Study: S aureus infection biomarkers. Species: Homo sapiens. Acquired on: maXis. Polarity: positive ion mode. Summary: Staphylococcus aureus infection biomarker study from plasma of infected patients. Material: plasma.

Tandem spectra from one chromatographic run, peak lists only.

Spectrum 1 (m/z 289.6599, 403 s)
strong (>30%): 184.074 214.940 237.991 256.005
medium (5-30%): 86.098 124.999 163.015 164.980 188.924 196.930 206.935 216.981 231.927 232.946 240.099 240.951 252.956 257.003 258.000 272.988 274.015 275.016

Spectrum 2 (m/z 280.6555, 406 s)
strong (>30%): 149.023 184.072 190.963
medium (5-30%): 104.105 112.990 118.921 121.029 136.929 150.025 154.945 162.945 165.003 166.062 172.950 180.953 192.958 198.965 216.979 228.978
weak (<5%): 125.000 163.016 234.990

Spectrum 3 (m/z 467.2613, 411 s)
strong (>30%): 467.260
medium (5-30%): 184.075 292.291 411.198 465.244
weak (<5%): 109.100 110.105 126.023 151.073 169.104 271.241 293.302 294.305 310.308 347.178 377.804 393.191 413.195 421.227 421.261 464.309 465.170

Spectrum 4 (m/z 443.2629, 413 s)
strong (>30%): 179.033 221.044
medium (5-30%): 149.059 151.039 151.077 167.070 169.046 180.034 193.049 195.065 222.049 223.055 239.055
weak (<5%): 121.065 123.043 125.024 139.070 141.055 165.054 194.054 211.049 251.133

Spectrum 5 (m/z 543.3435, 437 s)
strong (>30%): 104.107 487.276
medium (5-30%): 146.983 184.072 299.058 300.060 341.302 488.283
weak (<5%): 86.095 101.048 125.003 164.996 216.974 273.008 283.026 301.063 339.288 443.248 477.225 486.269 487.197 506.348

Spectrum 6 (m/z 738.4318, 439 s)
strong (>30%): 184.072
medium (5-30%): 87.099 89.061 133.084 147.045 177.108 185.075 186.072 239.089 299.067
weak (<5%): 101.109 184.033 189.091 191.115 195.141 200.943 235.097 425.220 735.583

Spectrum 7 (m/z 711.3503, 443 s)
strong (>30%): 299.061
medium (5-30%): 89.060 133.085 143.105 147.050 177.111 184.073 187.129 281.053 300.030 300.062 301.063
weak (<5%): 117.089 129.088 147.100 170.104 177.050 195.047 282.058 302.064 353.032 389.228

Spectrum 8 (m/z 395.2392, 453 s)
strong (>30%): 395.239
medium (5-30%): 184.072 303.183 339.174 393.224
weak (<5%): 124.998 170.045 185.078 236.246 262.243 262.263 264.269 267.160 285.175 297.259 304.192 321.189 329.274 340.175

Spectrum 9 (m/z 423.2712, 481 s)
strong (>30%): 423.271
medium (5-30%): 124.998 163.013 181.023 181.050 184.077 203.022 258.048 274.940
weak (<5%): 149.020 175.980 198.969 236.239 246.060 300.250

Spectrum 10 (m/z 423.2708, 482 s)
strong (>30%): 423.271
medium (5-30%): 95.088 121.100 163.008 163.117 180.954 184.073 185.014 187.147 189.005 225.037 236.233 267.125 337.206 343.193 419.248

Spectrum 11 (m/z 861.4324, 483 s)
strong (>30%): 861.433
medium (5-30%): 133.083 147.047 184.072 268.003 283.999
weak (<5%): 101.060 104.111 149.051 177.109 184.048 191.076 262.935 285.000 286.001 322.008 478.319 478.340 502.334 575.509 586.349 603.529

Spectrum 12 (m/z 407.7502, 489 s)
strong (>30%): 184.074
medium (5-30%): 86.097 124.998 157.012 161.009 163.014 169.014 170.996 174.991 181.021 185.009 185.077 189.002 197.002 199.022 203.021 262.252 264.264 274.037 283.268 334.166 335.164

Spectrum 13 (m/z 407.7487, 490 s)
strong (>30%): 184.072
medium (5-30%): 86.095 124.999 143.001 157.013 163.015 165.012 166.999 172.992 174.991 176.982 185.010 185.075 189.004 199.027 203.020 240.096 258.001 262.252 264.266 334.168
weak (<5%): 131.000

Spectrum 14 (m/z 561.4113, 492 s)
strong (>30%): 561.412
medium (5-30%): 89.061 184.074 281.167 337.232 339.250 544.397 559.394 559.509
weak (<5%): 95.087 123.119 261.146 283.188 289.173 301.207 338.229 340.252 506.359 558.385

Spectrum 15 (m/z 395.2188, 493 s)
strong (>30%): 174.989 177.005 189.005 199.026
medium (5-30%): 116.981 130.999 142.998 157.015 158.993 161.006 170.995 171.031 173.010 176.990 181.054 185.010 187.000 187.025 191.001 191.018 195.065 203.017

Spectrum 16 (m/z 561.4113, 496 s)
strong (>30%): 561.415
medium (5-30%): 281.170 337.232
weak (<5%): 184.069 207.068 280.194 282.183 283.185 339.245 464.369 543.404 559.380 559.411 559.530

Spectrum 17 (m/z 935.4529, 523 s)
strong (>30%): 935.451
medium (5-30%): 133.085 145.070 147.049 148.045 169.049 184.067 189.100 191.073 192.076 249.071 305.980
weak (<5%): 149.041 299.068 657.372

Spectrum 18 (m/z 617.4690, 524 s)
strong (>30%): 615.459 617.477
medium (5-30%): 121.102 299.244 335.221 337.233 338.240 339.259 540.013
weak (<5%): 95.083 123.118 155.144 189.010 189.159 193.077 263.228 264.246 323.128 336.212 351.959 393.967 478.005

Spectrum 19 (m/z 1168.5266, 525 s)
strong (>30%): 286.129 299.138 584.263 585.267
medium (5-30%): 184.073 287.133 300.142 586.268
weak (<5%): 301.144

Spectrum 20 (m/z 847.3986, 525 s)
strong (>30%): 184.072 847.398
medium (5-30%): 147.049 504.338
weak (<5%): 146.071 147.087 147.103 148.052 177.111 184.030 185.076 191.073 235.103 478.323 577.563 787.549 844.541

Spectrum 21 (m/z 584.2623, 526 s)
strong (>30%): 299.138
medium (5-30%): 286.130 287.134 300.142
weak (<5%): 211.086 227.120 269.101 271.105 271.145 584.262

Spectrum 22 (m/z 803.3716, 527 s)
strong (>30%): 184.073
medium (5-30%): 185.078 803.371
weak (<5%): 124.999 146.982

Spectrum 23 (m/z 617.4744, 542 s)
strong (>30%): 337.234 339.251 617.476
medium (5-30%): 335.221 338.235 340.250 540.011 615.459
weak (<5%): 126.063 138.055 145.071 299.255 319.215 321.249 336.231 339.178 359.172 393.966 415.970 478.319 558.016 615.399

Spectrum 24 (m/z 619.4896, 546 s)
strong (>30%): 339.250 477.988 540.006 617.474 619.491
medium (5-30%): 269.934 331.953 337.234 340.251 393.969 413.976 415.973 455.990 475.994 558.015
weak (<5%): 289.942 338.238 351.958 353.958 457.983 478.984 541.002

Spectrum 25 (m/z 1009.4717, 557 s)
strong (>30%): 1009.470
medium (5-30%): 145.064 147.047 405.910
weak (<5%): 133.078 148.048 165.058 184.072 191.072 206.063 233.119 391.194 406.909 619.486 620.496

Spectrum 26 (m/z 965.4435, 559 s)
strong (>30%): 965.444
medium (5-30%): 133.086 147.047 148.045 177.106 184.073 189.090 191.071
weak (<5%): 145.061 146.069 149.063 225.036 300.057 339.023 403.939 701.397

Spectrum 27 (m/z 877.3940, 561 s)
strong (>30%): 184.073 877.396
medium (5-30%): 133.088 147.046 191.073 225.041 305.977
weak (<5%): 104.105 125.002 145.067 177.111 185.070 188.107 265.151 267.998 303.983 306.980 309.189 575.482 577.503

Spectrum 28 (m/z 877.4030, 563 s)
strong (>30%): 184.072
medium (5-30%): 147.046 177.110 191.071 283.998 303.982 305.981
weak (<5%): 104.108 133.085 144.073 145.066 149.040 185.074 186.077 188.103 189.091 195.057 225.047 481.267 528.477 577.520 657.372

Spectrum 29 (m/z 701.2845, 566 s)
strong (>30%): 184.072
medium (5-30%): 701.291
weak (<5%): 104.110 185.076 240.040 313.029 355.064

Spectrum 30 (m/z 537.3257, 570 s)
strong (>30%): 253.041 282.278 309.103 365.168
medium (5-30%): 254.045 256.262 281.288 283.280 299.312 310.109 366.168 383.182 421.233 499.273
weak (<5%): 147.116 271.048 311.283 327.125 328.114 363.175 365.091 422.232

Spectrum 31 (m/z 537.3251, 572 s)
strong (>30%): 253.041 282.279 309.103 365.170
medium (5-30%): 147.113 252.985 254.047 271.048 281.296 283.283 284.281 299.307 307.111 310.110 327.116 363.165 366.166 421.230 422.221 477.287 499.279
weak (<5%): 133.089

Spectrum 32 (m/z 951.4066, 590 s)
strong (>30%): 951.408
medium (5-30%): 146.982 147.049 148.045 167.055 177.114 184.073 191.075 192.075 195.047 309.150 359.027 599.499 721.480 780.542 791.390 807.567
weak (<5%): 181.952 272.095

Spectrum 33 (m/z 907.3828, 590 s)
strong (>30%): 305.978 907.385
medium (5-30%): 147.046 189.095 191.073 306.977
weak (<5%): 77.007 102.089 133.082 145.072 195.049 235.110 266.997 283.025 283.175 307.976 356.072 417.035 613.358 761.484

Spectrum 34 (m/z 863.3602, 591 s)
strong (>30%): 863.358
medium (5-30%): 145.066 147.045 184.070 191.070
weak (<5%): 89.055 133.083 146.981 175.098 225.056 235.093 283.178 305.985 355.066 520.514 603.544 806.566 807.537

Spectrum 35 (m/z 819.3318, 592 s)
strong (>30%): 184.073 819.327
medium (5-30%): 185.077
weak (<5%): 86.095 124.998 177.118

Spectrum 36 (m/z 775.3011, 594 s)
strong (>30%): 184.073
medium (5-30%): 185.074 385.276 775.303
weak (<5%): 147.048 299.063 773.618

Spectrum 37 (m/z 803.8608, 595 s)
strong (>30%): 184.073
medium (5-30%): 86.096 95.087 146.981 147.045 149.046 185.077 189.095 191.070 225.047 601.521 623.489 624.502 747.490 748.492 803.858
weak (<5%): 145.064 723.561 749.551

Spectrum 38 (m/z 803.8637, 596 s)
strong (>30%): 184.073
medium (5-30%): 103.027 125.001 145.063 146.981 147.046 148.052 167.056 177.048 191.074 228.050 393.208 623.503 624.512 747.497 803.859
weak (<5%): 93.073 130.080 133.086 184.037 235.108 529.331

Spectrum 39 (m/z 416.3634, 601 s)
strong (>30%): 151.074
medium (5-30%): 122.068 150.067 152.079 163.079 177.089 191.106 205.117 416.367
weak (<5%): 107.046 121.063 124.089 187.112 192.107 229.105

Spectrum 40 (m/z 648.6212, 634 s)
strong (>30%): 264.266
medium (5-30%): 252.269 264.225 265.272 282.276 630.628
weak (<5%): 253.275 530.970

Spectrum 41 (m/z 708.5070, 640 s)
strong (>30%): 495.264 551.327 607.394 608.388 663.456
medium (5-30%): 439.210 495.175 496.263 497.274 551.265 552.235 552.331 553.331 609.393 639.507 664.398 664.462 665.463
weak (<5%): 363.170

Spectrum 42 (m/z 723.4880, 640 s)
strong (>30%): 495.264 551.329 607.391 685.434
medium (5-30%): 439.207 496.266 552.331 608.392 663.452 664.460 686.436
weak (<5%): 383.136 440.208 553.327 609.389 663.403 687.417

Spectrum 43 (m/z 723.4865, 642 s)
strong (>30%): 495.265 551.326 607.389 685.435
medium (5-30%): 439.197 496.269 552.327 608.393 663.456 664.452 686.441
weak (<5%): 440.214 497.272 607.316 609.399 685.301

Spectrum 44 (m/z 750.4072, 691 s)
strong (>30%): 709.381 710.387 711.384
medium (5-30%): 694.344 712.374
